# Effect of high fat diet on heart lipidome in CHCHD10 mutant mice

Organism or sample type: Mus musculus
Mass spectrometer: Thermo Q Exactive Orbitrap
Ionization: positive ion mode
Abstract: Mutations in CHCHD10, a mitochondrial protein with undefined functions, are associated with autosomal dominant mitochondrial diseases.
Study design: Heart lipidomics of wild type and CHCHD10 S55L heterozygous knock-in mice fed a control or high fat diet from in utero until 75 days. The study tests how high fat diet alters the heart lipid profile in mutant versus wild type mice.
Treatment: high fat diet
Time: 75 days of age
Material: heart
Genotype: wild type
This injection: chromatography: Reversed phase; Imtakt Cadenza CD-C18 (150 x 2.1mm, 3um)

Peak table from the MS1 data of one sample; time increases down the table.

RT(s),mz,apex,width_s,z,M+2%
1218,1171.753,1.2e6,12,1,30
1218,567.498,8.8e5,8,1,-
1218,757.595,8.2e5,11,1,-
1218,387.289,4.8e5,9,1,-
1218,847.669,3.7e5,8,-,-
1218,809.670,3.5e5,8,-,-
1218,818.596,3.1e5,6,-,-
1219,691.526,3.9e6,15,1,-
1219,669.544,1.7e6,19,1,-
1219,794.643,1.2e6,14,-,-
1219,852.586,9.4e5,9,1,-
1219,922.288,8.6e5,9,1,68
1220,825.684,2.7e6,12,1,11
1220,697.365,1.7e6,9,1,-
1220,311.258,1.7e6,12,1,-
1220,696.577,4.2e5,13,-,-
1222,828.647,5.4e6,28,-,-
1222,736.586,1.1e6,11,1,-
1222,916.678,1.0e6,10,1,29
1222,830.652,1.0e6,29,-,-
1222,808.665,7.0e5,11,-,-
1222,782.648,6.5e5,9,1,-
1223,803.664,9.9e5,7,-,-
1224,842.543,1.1e6,8,1,-
1224,512.313,3.4e5,9,-,-
1224,764.641,3.2e5,7,1,-
1225,824.554,1.2e6,10,1,-
1225,818.541,1.2e6,9,1,-
1225,876.683,1.2e6,12,1,-
1225,854.660,8.4e5,10,1,-
1225,627.534,5.4e5,22,1,-
1225,742.574,5.1e5,10,1,-
1225,914.722,3.9e5,10,1,-
1225,482.404,3.0e5,6,-,-
1226,770.603,2.0e6,10,1,-
1226,848.554,7.7e5,12,1,-
1226,881.709,5.3e5,8,1,-
1226,338.341,3.7e5,31,-,-
1226,872.649,3.6e5,8,-,-
1226,606.654,3.3e5,9,-,-
1227,712.586,2.4e6,16,1,-
1227,1170.049,4.6e5,6,-,-
1227,846.634,4.5e5,10,1,-
1227,797.624,4.0e5,7,-,-
1229,604.506,5.8e6,9,1,10
1229,1132.093,3.2e6,7,1,30
1229,610.587,2.7e6,9,1,16
1229,890.662,2.0e6,10,1,-
1229,550.628,1.4e6,13,1,-
1229,717.542,7.0e5,15,1,-
1229,673.559,5.4e5,7,-,-
1229,282.279,3.3e5,12,-,-
1229,733.517,3.2e5,6,-,-
1230,667.670,3.5e6,9,1,10
1230,593.514,3.5e6,10,1,11
1230,653.655,3.3e6,9,1,14
1230,530.529,2.6e6,8,1,11
1230,624.603,1.5e6,10,1,19
1230,264.268,9.6e5,8,1,-
1230,676.551,7.9e5,12,1,-
1230,672.555,7.7e5,8,-,-
1230,652.586,6.6e5,12,1,-
1230,1197.012,4.0e5,6,-,-
1230,609.593,3.6e5,9,-,-
1231,639.638,1.1e6,10,1,-
1231,700.473,4.6e5,9,-,-
1231,684.577,4.1e5,15,1,-
1231,518.529,3.5e5,8,-,-
1232,822.601,1.4e6,8,1,-
1232,263.237,6.8e5,9,-,-
1232,728.601,4.2e5,19,-,-
1232,752.637,3.4e5,13,1,-
1233,664.587,2.8e6,12,1,14
1233,678.602,1.5e6,9,1,-
1233,726.490,8.0e5,9,-,-
1233,692.618,5.4e5,6,1,-
1233,720.649,3.8e5,8,1,-
1233,699.471,2.9e5,8,-,-
1234,826.662,2.3e6,19,1,-
1234,972.734,1.4e6,9,1,22
1234,994.714,1.0e6,8,1,-
1234,553.389,3.5e5,14,-,-
1234,552.554,3.4e5,9,-,-
1236,1180.091,3.4e6,7,1,26
1236,618.581,1.4e6,10,1,-
1236,1158.108,8.1e5,6,-,-
1236,709.498,4.8e5,8,-,-
1236,850.568,3.9e5,6,-,-
1237,624.236,3.6e6,9,1,46
1237,828.586,2.6e6,16,1,-
1237,798.600,2.3e6,10,1,8
1237,718.610,2.1e6,12,1,15
1237,679.671,1.9e6,7,1,-
1237,693.686,1.8e6,9,1,-
1237,744.625,9.5e5,10,-,-
1237,600.570,9.2e5,9,-,-
1237,650.618,8.8e5,6,-,-
1237,556.545,8.6e5,7,1,-
1237,782.568,8.0e5,12,-,-
1237,809.616,4.7e5,10,-,-
